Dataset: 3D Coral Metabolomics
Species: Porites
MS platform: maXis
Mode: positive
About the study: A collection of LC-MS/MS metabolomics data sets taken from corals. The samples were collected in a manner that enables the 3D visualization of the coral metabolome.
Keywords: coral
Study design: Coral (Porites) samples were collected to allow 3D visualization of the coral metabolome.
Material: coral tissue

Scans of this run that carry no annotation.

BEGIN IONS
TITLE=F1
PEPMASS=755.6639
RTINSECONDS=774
254.821 199
258.825 216
372.743 226
428.709 184
430.694 305
432.693 465
434.688 471
436.715 170
486.661 359
487.693 349
488.655 601
490.650 999
544.624 172
546.622 187
END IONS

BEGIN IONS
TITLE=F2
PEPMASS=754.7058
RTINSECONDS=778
254.827 214
256.822 317
314.781 227
370.738 210
372.744 195
428.702 417
430.699 390
432.695 753
434.693 511
485.694 199
486.654 263
487.693 208
488.658 999
490.654 639
END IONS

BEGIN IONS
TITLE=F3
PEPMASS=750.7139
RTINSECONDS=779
196.865 173
254.820 295
256.819 424
314.772 179
372.736 424
374.733 380
376.734 219
428.699 384
430.698 999
432.691 641
434.689 244
485.698 312
486.658 261
488.656 417
END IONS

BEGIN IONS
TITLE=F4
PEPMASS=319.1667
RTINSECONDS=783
46.068 131
107.057 221
115.000 143
212.112 171
213.113 440
213.143 113
214.115 213
225.115 119
236.124 113
237.114 275
238.104 279
261.113 113
263.124 177
319.167 999
END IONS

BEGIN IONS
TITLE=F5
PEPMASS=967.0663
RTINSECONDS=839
96.917 97
105.033 113
168.063 113
417.759 85
538.740 143
769.366 103
794.534 91
849.705 107
920.600 91
921.861 91
922.008 999
922.278 119
923.016 285
923.999 109
END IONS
